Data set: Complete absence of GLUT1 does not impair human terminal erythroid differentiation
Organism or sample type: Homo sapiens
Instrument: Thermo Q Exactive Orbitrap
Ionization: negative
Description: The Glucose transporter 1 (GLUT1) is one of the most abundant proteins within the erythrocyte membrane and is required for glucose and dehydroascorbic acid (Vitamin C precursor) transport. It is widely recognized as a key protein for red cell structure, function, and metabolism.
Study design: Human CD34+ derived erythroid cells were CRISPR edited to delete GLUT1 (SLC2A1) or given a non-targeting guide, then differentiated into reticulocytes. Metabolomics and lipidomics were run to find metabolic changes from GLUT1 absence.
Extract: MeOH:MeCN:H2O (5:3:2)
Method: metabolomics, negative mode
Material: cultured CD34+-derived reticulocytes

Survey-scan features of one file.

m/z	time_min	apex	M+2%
170.9776	4.75	1.5e3	-
222.9150	4.75	1.3e3	-
91.0204	4.76	1.2e4	-
804.1062	4.76	1.6e3	-
85.0027	4.77	1.6e3	-
684.1731	4.77	1.5e3	-
156.8936	4.78	1.8e4	-
158.8919	4.78	1.2e4	-
116.0702	4.78	2.1e3	-
147.0267	4.78	1.9e3	-
328.9841	4.78	1.7e3	-
155.0450	4.78	1.6e3	-
173.9938	4.78	1.5e3	-
269.2487	4.78	1.5e3	-
894.1569	4.78	1.5e3	-
113.9248	4.78	1.3e3	-
392.9376	4.78	1.3e3	-
122.0232	4.79	6.4e3	-
177.8879	4.79	1.6e3	-
187.0133	4.79	1.3e3	-
150.8883	4.79	1.2e4	-
350.8385	4.79	2.0e3	-
228.2045	4.79	1.9e3	-
298.0470	4.79	1.8e3	-
274.8794	4.79	1.7e3	-
230.0454	4.79	1.6e3	-
187.1330	4.79	1.5e3	-
154.9351	4.79	1.5e3	-
159.9380	4.80	2.0e3	-
138.9402	4.80	1.3e3	-
256.8534	4.80	1.3e3	-
146.0240	4.81	1.4e4	-
239.0771	4.81	2.5e3	-
206.8500	4.81	1.9e3	-
320.8615	4.81	1.7e3	-
241.1804	4.81	1.6e3	-
315.8936	4.81	1.5e3	-
201.1123	4.81	1.4e3	-
288.9007	4.81	1.4e3	-
170.0448	4.81	1.3e3	-
171.0473	4.81	1.3e3	-
803.1057	4.82	2.0e3	-
183.1017	4.82	1.8e3	-
200.1729	4.82	1.7e3	-
667.1413	4.82	1.5e3	-
206.9492	4.83	1.4e3	-
256.8652	4.83	1.3e3	-
191.1068	4.84	2.8e3	-
225.1855	4.84	1.6e3	-
302.9164	4.84	1.6e3	-
362.8910	4.85	2.1e3	-
184.9847	4.85	1.3e3	-
218.9628	4.85	1.3e3	-
125.0957	4.85	1.5e3	-
176.8579	4.86	1.8e3	-
88.0024	4.87	1.6e3	-
158.9379	4.87	1.5e3	-
264.9260	4.87	1.4e3	-
140.9847	4.88	2.8e3	-
522.0823	4.88	1.6e3	-
180.9571	4.88	1.4e3	-
152.0341	4.88	1.3e3	-
134.9717	4.89	1.4e4	-
158.8919	4.89	9.9e3	-
272.9007	4.89	2.0e3	-
298.0466	4.89	1.8e3	-
150.0548	4.89	1.5e3	-
143.0337	4.89	1.4e3	-
314.8856	4.89	1.3e3	-
127.0499	4.89	1.3e3	-
197.9013	4.90	1.7e3	-
172.1413	4.90	1.5e3	-
182.8606	4.90	1.5e3	-
162.9668	4.91	1.4e4	-
177.8589	4.91	3.2e3	-
262.9550	4.91	1.7e3	-
194.8761	4.91	1.6e3	-
158.9430	4.91	1.6e3	-
122.0233	4.91	7.9e3	-
132.9221	4.91	6.0e3	-
208.8479	4.91	1.4e3	-
197.9572	4.91	1.3e3	-
167.0190	4.91	1.3e3	-
200.8885	4.93	1.7e3	-
209.0036	4.93	1.3e3	-
238.8844	4.96	1.9e3	-
140.9843	4.96	1.6e3	-
